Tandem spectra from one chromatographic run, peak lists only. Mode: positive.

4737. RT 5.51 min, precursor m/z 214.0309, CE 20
43.018 69
43.029 212
44.049 97
45.032 64
51.022 92
56.963 70
57.044 144
58.051 67
70.064 647
72.043 92
72.081 78
73.047 64
118.217 64
139.000 999
140.003 162
168.044 64
170.078 184
185.099 143

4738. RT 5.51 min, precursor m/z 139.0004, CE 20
42.034 535
42.917 175
43.037 473
51.022 710
53.001 999
56.053 631
57.045 350
58.064 508
59.196 88
95.063 447
116.031 79
118.157 79
121.059 79

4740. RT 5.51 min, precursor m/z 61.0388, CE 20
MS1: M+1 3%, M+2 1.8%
45.272 999
47.048 999
53.347 999
56.078 999

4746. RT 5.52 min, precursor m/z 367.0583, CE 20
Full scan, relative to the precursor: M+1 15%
43.018 510
62.060 452
113.059 423
120.080 481
121.085 481
129.053 605
152.032 569
155.116 481
190.083 999
190.119 496
191.065 510
192.064 408
192.100 583
197.066 438
199.019 496
204.065 452
236.073 423
307.159 423

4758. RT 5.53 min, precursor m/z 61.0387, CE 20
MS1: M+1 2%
44.011 999
51.435 999

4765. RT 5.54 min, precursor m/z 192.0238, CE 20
42.033 796
45.033 608
55.052 724
55.058 999
56.050 608
58.994 623
77.046 333
82.086 709
104.046 449
138.087 565
145.063 608
146.020 217
146.059 492
146.092 507
165.101 246

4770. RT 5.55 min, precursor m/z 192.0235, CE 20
43.018 952
43.054 562
49.766 140
52.024 140
65.037 578
67.052 531
67.314 140
77.137 140
81.144 140
82.910 999
94.093 140
102.039 687
108.079 671
127.293 140
130.076 749
146.095 905

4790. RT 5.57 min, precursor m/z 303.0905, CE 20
41.039 621
57.033 303
57.040 195
58.063 297
60.080 650
71.049 195
81.068 254
85.028 680
123.052 250
127.037 312
129.053 285
144.102 325
169.054 250
197.077 795
198.080 235
201.120 210
225.109 250
303.090 999

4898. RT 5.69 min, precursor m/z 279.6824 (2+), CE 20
42.033 301
56.049 226
58.065 708
60.079 249
70.064 207
84.044 262
107.047 388
120.078 422
130.049 281
138.089 125
166.084 159
183.147 129
205.657 132
206.149 999
206.650 335
279.682 743
306.213 381
307.216 140

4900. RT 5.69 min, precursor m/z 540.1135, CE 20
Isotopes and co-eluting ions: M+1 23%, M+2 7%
89.040 166
144.068 166
161.057 593
167.067 360
176.030 203
181.070 642
192.076 557
193.028 245
193.081 327
194.090 297
224.046 200
225.056 242
243.066 690
342.118 200
346.073 270
364.083 999
365.081 239
540.117 239

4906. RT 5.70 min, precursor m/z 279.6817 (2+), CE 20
41.039 109
42.033 137
44.050 131
56.048 168
58.064 863
60.080 133
67.053 217
70.064 295
84.079 111
107.048 90
120.079 123
130.048 200
183.146 400
206.149 857
206.652 152
279.683 999
306.213 276
334.206 89

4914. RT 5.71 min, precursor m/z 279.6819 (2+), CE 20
41.038 121
42.034 151
44.049 106
56.048 110
58.064 855
60.080 163
70.065 252
84.043 132
103.052 100
120.079 97
130.050 126
183.148 260
206.150 872
206.650 100
240.168 100
256.676 85
279.682 999
306.213 273

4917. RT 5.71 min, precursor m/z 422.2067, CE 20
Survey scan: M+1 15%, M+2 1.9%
43.054 469
55.053 392
95.058 384
115.060 530
122.059 999
126.053 407
138.051 384
141.017 476
144.066 976
172.115 400
184.002 407
187.036 415
189.087 407
193.063 461
204.086 430
219.134 400
243.010 384
246.109 722

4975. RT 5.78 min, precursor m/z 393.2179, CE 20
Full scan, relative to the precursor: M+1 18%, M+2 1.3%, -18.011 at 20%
72.079 49
121.027 359
122.030 65
140.043 418
150.091 41
164.105 46
180.099 46
182.043 59
182.114 48
197.064 999
198.067 56
216.119 95
218.077 60
231.168 74
309.176 312
339.188 72
357.198 165
375.207 71

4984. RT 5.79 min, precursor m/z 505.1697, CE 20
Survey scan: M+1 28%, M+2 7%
69.069 48
115.074 71
133.084 91
140.044 127
182.041 37
197.064 999
198.067 119

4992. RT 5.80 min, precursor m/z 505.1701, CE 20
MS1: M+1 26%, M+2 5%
115.073 71
121.026 55
133.083 62
140.043 85
182.040 33
197.064 999
198.068 109

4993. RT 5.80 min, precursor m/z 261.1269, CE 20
42.033 133
43.016 72
43.022 59
43.053 117
44.050 60
45.033 92
55.017 66
56.049 104
59.235 61
69.058 61
72.052 57
72.080 83
79.054 107
114.126 55
125.058 59
131.059 67
198.145 103
261.127 999

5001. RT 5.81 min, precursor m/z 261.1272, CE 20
43.017 111
43.040 50
44.012 70
56.048 54
58.995 71
84.044 63
84.080 275
85.026 51
118.062 48
145.087 48
146.025 51
149.103 62
172.096 61
179.102 60
216.111 80
226.106 47
242.112 54
261.128 999

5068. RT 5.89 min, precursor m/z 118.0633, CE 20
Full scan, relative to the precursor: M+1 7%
41.038 155
43.982 313
50.013 134
51.022 538
52.026 141
61.998 41
63.017 162
64.025 265
65.038 589
66.040 183
66.046 162
89.039 114
91.052 999
118.063 954

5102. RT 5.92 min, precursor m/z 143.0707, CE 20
50.015 335
51.022 330
52.029 82
53.038 244
62.014 268
63.022 321
64.030 118
65.037 276
77.038 78
89.038 345
91.054 81
115.053 879
116.059 170
117.056 425
117.067 179
140.048 144
141.055 129
143.071 999

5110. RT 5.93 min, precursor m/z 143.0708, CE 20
50.014 66
51.022 568
53.002 70
53.038 114
63.022 246
65.037 352
68.024 57
77.037 118
89.037 160
91.053 53
115.052 824
116.057 274
117.056 243
117.067 140
127.051 70
129.053 54
141.055 84
143.071 999

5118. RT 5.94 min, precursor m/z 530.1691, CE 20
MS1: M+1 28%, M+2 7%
118.064 69
143.071 30
144.078 110
146.058 406
147.061 42
159.089 59
170.057 51
188.068 999
189.072 81
205.094 601
206.097 97

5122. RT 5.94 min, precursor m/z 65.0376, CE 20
53.001 790
53.023 626
54.099 134
62.002 134
65.039 999

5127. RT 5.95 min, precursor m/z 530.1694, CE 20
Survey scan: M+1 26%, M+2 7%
118.063 136
144.079 91
146.058 449
147.061 41
159.090 47
170.057 39
188.068 999
189.071 79
205.094 619
206.097 59

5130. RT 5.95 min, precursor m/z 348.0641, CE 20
42.037 136
43.018 266
55.053 165
56.052 176
59.048 144
68.056 153
70.063 139
83.049 127
86.096 188
130.048 188
146.059 144
172.035 999
181.008 139
189.083 133
209.076 159
239.112 141
258.143 159
348.063 335

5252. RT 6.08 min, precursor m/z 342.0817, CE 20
43.018 43
44.049 52
74.030 31
88.020 80
104.048 152
110.054 34
132.042 999
133.045 43
134.026 134
150.054 90
164.067 56
165.072 50
176.036 57
298.068 31

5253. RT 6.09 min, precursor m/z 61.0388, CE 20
44.433 999
51.267 999

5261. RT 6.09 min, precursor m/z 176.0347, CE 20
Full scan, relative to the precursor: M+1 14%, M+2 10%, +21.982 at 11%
46.994 999
63.021 898
91.052 811
117.066 666
120.951 565
122.126 130
144.810 130
149.061 521
174.089 478

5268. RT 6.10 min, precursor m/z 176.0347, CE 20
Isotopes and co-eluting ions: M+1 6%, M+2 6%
53.036 792
57.935 548
62.015 999
63.014 280
126.896 110
134.035 512
173.923 110

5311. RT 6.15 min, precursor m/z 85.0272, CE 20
43.017 784
44.015 999
47.703 138
52.837 138
69.033 845
70.010 138
75.326 138
77.572 138

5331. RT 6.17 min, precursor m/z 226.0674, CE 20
41.038 128
42.032 46
42.042 39
43.017 41
45.035 59
52.029 76
53.038 93
55.016 157
57.033 43
58.029 38
65.038 155
67.057 58
108.021 93
121.072 68
123.041 154
151.037 999
152.041 116
208.130 49

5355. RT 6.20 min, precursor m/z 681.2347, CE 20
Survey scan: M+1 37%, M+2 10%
134.024 73
140.119 67
148.111 155
164.068 70
176.068 228
177.073 115
204.079 82
229.931 78
255.106 77
274.082 123
339.163 234
352.095 86
384.187 999
385.191 154
549.217 70
560.216 839
561.217 277
681.229 90

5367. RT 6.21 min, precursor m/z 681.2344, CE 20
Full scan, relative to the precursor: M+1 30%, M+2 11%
160.112 85
176.068 153
192.100 78
197.092 105
236.093 87
246.031 71
251.136 92
263.134 92
291.031 76
339.165 142
340.097 122
343.094 99
374.162 87
384.186 698
385.190 153
448.116 76
560.215 999
561.217 133

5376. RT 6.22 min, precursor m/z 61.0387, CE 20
40.708 409
50.014 999
52.399 409
55.527 409
57.993 409

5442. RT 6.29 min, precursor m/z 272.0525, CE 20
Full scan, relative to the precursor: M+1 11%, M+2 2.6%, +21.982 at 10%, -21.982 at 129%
41.039 773
42.035 698
43.017 999
46.065 914
53.039 509
69.068 471
74.005 698
83.047 641
85.027 594
95.047 631
96.079 500
113.004 914
136.061 490
136.072 519
139.020 509
174.071 509
205.059 500
272.050 509

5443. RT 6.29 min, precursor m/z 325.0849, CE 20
43.019 185
43.053 198
44.049 179
45.033 223
53.038 183
61.081 114
73.026 101
85.026 109
114.034 109
121.030 109
123.080 164
132.042 242
141.016 147
146.093 107
149.055 221
150.053 999
151.055 185
165.052 105

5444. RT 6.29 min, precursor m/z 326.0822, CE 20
43.018 189
43.055 82
45.032 199
47.012 83
71.011 177
85.027 228
121.062 80
122.058 128
132.043 231
141.016 152
149.055 94
150.054 999
151.072 112
151.084 78
194.102 85
197.088 88
208.029 78
235.106 80

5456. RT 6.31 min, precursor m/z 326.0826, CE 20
43.018 124
55.054 82
71.011 179
73.028 128
85.028 186
119.070 56
130.062 64
132.046 101
137.055 57
149.058 78
150.053 999
151.074 79
169.103 54
177.063 49
183.063 54
192.062 74
196.101 58
264.027 58

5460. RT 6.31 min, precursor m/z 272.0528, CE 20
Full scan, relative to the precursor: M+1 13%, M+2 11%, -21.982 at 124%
42.033 601
43.017 738
43.988 726
44.978 579
55.017 783
58.063 647
60.043 885
69.032 704
72.081 659
78.041 693
94.032 693
105.043 760
110.032 715
111.054 590
141.000 999
167.016 919
179.068 659
213.018 601

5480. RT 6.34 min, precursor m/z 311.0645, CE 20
43.017 106
44.049 73
45.033 55
55.018 54
56.049 107
60.044 70
74.005 47
120.078 95
124.019 59
136.036 57
149.058 43
152.014 241
162.019 54
180.009 999
181.013 66
206.025 143
225.121 43
252.028 46

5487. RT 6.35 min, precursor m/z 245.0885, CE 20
41.038 717
42.034 268
43.053 360
44.048 524
53.038 421
55.054 271
56.049 724
57.069 303
60.045 368
60.081 528
67.053 532
70.028 999
85.027 285
142.083 278
146.058 257
164.068 557
192.137 321
228.160 314

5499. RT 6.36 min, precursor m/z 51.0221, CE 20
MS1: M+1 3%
48.927 999

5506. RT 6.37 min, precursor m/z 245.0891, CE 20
41.045 281
42.033 311
44.048 297
51.022 301
55.052 474
55.074 277
56.048 999
57.069 261
60.043 351
67.052 368
69.067 317
70.027 241
85.028 752
87.590 244
91.051 294
118.063 371
192.134 294
210.149 294

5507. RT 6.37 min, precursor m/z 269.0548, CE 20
41.038 584
43.017 802
45.033 894
56.048 401
56.963 373
63.021 373
74.058 570
74.072 380
95.082 373
107.048 366
122.024 366
124.019 535
132.047 380
134.092 626
140.015 999
178.083 950
180.008 957
232.072 478

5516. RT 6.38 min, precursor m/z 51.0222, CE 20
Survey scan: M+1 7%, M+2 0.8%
50.014 999
51.023 528

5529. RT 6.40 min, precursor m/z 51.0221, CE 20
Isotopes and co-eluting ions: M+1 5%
45.837 163
51.023 999

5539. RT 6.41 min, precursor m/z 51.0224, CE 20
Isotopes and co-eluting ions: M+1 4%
50.014 999
51.017 243

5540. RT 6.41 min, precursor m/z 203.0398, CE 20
43.195 130
44.840 130
46.295 405
57.941 565
62.060 825
70.064 999
72.078 767
75.525 130
86.096 869
89.153 130
96.178 130
106.786 130
114.701 130
123.041 550
129.657 130
151.421 130
173.521 130

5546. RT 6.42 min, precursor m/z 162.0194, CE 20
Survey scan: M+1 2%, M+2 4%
42.033 999
45.193 176
52.399 176
65.947 176

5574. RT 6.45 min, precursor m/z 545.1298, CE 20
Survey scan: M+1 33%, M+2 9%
129.067 199
130.048 999
153.065 186
153.998 166
177.050 294
178.054 138
215.045 166
231.038 296
233.059 176
265.114 238
289.018 222
298.046 286
317.108 376
349.079 176
352.056 202
470.098 301
471.100 279
545.129 851

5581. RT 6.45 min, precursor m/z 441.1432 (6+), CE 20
45.033 251
71.012 154
84.044 156
107.047 161
129.062 188
130.048 470
134.056 173
141.016 173
230.076 185
263.149 212
264.112 154
265.113 295
266.141 161
287.082 249
288.067 999
305.094 283
327.199 195
422.132 156

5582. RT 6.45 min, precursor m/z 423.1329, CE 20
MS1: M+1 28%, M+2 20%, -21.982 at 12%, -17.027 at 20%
45.035 651
84.079 473
86.092 446
117.069 446
118.084 580
151.076 839
160.094 642
166.099 508
175.146 535
193.150 749
230.115 464
245.135 437
246.108 999
247.054 473
248.089 446
249.106 544
288.069 865
311.149 749

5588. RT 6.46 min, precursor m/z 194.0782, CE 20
41.040 512
43.017 743
53.000 743
55.243 115
58.065 999
60.044 717
65.040 743
69.033 692
81.034 615
92.048 551
93.030 666
110.033 474
125.058 704
139.127 525
148.074 500
153.050 525
176.067 448
194.078 717

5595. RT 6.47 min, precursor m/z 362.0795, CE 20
43.054 172
57.038 160
58.063 188
71.088 156
85.027 153
137.042 160
151.072 287
158.070 137
164.067 182
167.071 147
186.053 999
187.055 156
199.035 166
202.130 137
239.123 140
263.096 172
283.079 140
302.115 201

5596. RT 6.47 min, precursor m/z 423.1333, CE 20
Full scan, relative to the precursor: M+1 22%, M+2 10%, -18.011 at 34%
45.033 616
73.027 791
91.052 400
130.048 823
135.053 448
139.073 448
154.064 400
159.087 424
188.067 408
192.049 400
195.148 416
202.144 464
212.129 456
230.140 480
247.141 999
248.084 408
249.140 496
250.105 480

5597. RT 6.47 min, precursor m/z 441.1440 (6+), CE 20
41.039 141
44.048 292
45.033 509
85.029 145
91.053 208
103.053 120
119.083 109
130.049 211
136.075 145
142.019 116
196.058 146
201.088 111
246.139 132
265.115 159
288.067 999
289.071 196
290.066 109
423.132 116

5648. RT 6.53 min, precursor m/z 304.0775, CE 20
43.052 109
55.053 332
56.049 180
60.061 121
60.080 485
85.028 290
130.064 339
131.070 130
157.050 121
158.056 195
163.075 168
176.067 139
186.053 165
187.056 192
200.066 124
202.082 155
214.047 372
229.069 999

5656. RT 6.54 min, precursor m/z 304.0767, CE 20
41.037 153
55.054 238
57.032 139
60.080 221
85.027 479
130.064 228
131.068 142
134.056 153
157.050 188
172.036 128
185.045 224
186.053 575
202.083 130
214.047 136
227.126 265
229.069 999
230.071 132
260.087 133

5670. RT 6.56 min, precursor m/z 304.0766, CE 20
44.049 176
55.053 318
58.064 153
60.080 443
67.053 312
115.052 171
125.092 228
130.062 767
144.043 155
157.050 357
158.058 322
173.039 182
185.045 232
186.052 514
188.068 157
229.070 999
260.088 238
268.056 247

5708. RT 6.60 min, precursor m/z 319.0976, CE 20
43.018 954
44.049 141
45.033 218
46.036 86
55.019 98
57.033 260
57.039 103
60.080 184
69.069 184
71.014 107
73.027 87
113.023 79
141.017 250
143.068 999
144.074 92
146.059 82
211.087 81
261.058 81

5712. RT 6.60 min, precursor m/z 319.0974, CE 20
41.039 78
43.017 591
43.054 105
55.054 70
57.033 500
69.069 149
85.027 227
97.064 97
99.002 65
101.022 74
115.074 66
129.067 67
141.017 173
143.069 999
144.071 120
159.027 70
241.138 96
258.110 77

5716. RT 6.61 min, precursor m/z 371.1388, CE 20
45.033 899
57.071 109
59.048 216
99.040 119
102.575 122
121.027 96
123.092 175
133.073 117
137.094 96
147.063 109
147.091 114
149.104 638
177.099 562
194.078 196
195.061 105
195.110 999
196.114 104
227.124 110

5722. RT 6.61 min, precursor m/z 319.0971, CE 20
43.018 422
43.055 109
45.033 112
46.064 83
55.017 94
55.053 126
56.047 61
57.033 303
60.080 127
69.069 77
73.027 90
85.027 192
101.021 120
113.021 69
141.016 142
143.068 999
177.100 65
209.039 60

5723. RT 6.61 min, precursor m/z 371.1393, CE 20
43.055 73
45.033 749
67.052 82
87.044 137
89.060 74
107.057 69
118.196 79
135.090 99
147.088 107
149.105 474
151.032 80
195.110 999
196.113 111
196.127 88
213.083 68
247.205 101
249.009 68
313.079 69

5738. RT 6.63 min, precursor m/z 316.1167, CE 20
44.049 146
45.057 82
46.064 82
56.050 85
57.033 271
58.967 87
60.080 332
69.069 131
79.016 159
85.028 312
85.064 77
125.021 390
132.097 92
151.004 89
209.042 999
241.135 107
257.045 105
316.117 307

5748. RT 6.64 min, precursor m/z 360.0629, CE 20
41.038 210
43.017 912
58.995 242
67.053 341
70.064 293
86.095 999
105.066 250
118.062 274
130.048 547
148.061 309
151.073 206
167.069 511
172.057 242
184.035 809
184.094 206
193.079 206
285.143 250
313.125 345

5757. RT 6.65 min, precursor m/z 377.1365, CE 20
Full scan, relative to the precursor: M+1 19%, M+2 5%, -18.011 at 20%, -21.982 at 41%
43.017 138
57.084 117
61.010 130
82.072 117
123.041 132
133.028 107
144.042 266
146.059 143
179.080 126
183.099 192
188.066 113
190.048 270
201.130 117
203.081 147
233.086 109
242.088 160
319.127 196
377.137 999

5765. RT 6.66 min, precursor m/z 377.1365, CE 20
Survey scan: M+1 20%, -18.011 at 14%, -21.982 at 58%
43.018 121
95.047 66
113.022 75
120.080 53
124.080 79
131.046 59
131.069 62
155.030 73
167.105 60
183.127 68
185.068 59
200.127 95
201.130 88
216.032 79
220.147 65
229.153 59
316.107 70
377.137 999

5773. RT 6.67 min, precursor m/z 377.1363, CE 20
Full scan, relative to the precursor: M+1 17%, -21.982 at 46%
43.018 154
57.032 99
57.068 72
70.027 62
120.080 67
121.102 66
132.007 70
137.055 98
143.088 71
146.095 62
154.061 62
163.039 83
165.053 57
188.070 97
233.115 79
319.134 151
321.142 74
377.137 999

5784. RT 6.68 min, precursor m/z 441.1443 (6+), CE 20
41.044 217
45.033 283
57.069 400
83.060 250
84.043 400
129.065 298
130.047 999
136.075 881
196.055 304
247.106 644
252.047 235
265.113 439
266.096 310
266.146 229
269.075 274
270.060 238
288.068 310
423.136 292

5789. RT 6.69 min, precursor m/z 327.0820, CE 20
43.017 765
44.048 292
45.057 330
55.054 500
57.033 313
70.065 590
85.027 446
85.083 351
88.047 303
119.085 866
133.073 292
134.058 898
137.095 611
152.066 999
165.090 489
208.027 622
265.081 345
269.136 484

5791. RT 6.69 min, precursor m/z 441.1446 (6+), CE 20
45.037 136
84.044 198
101.069 153
129.063 155
130.047 999
136.075 283
141.015 109
171.040 109
198.074 150
247.104 401
248.088 130
248.107 133
265.118 228
270.059 147
288.070 191
289.068 150
407.094 111
423.135 298

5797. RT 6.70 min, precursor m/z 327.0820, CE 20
43.017 269
45.033 306
60.080 286
70.064 478
85.028 544
93.068 189
134.046 223
134.059 369
144.100 252
148.082 172
152.068 999
165.088 364
177.082 177
182.046 229
183.049 195
208.026 404
213.086 166
231.166 238

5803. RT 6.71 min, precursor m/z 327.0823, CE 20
41.038 248
43.054 256
44.049 397
45.033 700
53.037 366
60.080 728
68.058 236
73.027 291
85.027 405
107.047 248
116.927 232
134.044 338
147.079 429
152.069 999
165.090 602
182.048 468
208.026 409
236.067 232

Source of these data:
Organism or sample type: Homo sapiens
MS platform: Bruker TIMS tof MS
This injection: extract: FASP filtrate; material: urine; sample source: Urine; chromatography: Reversed phase; Bruker Intensity Solo 1.8 C18-2 (2.1 × 100 mm 1.8 μm 90 Å); factor: Metabolite peak Area
Dataset: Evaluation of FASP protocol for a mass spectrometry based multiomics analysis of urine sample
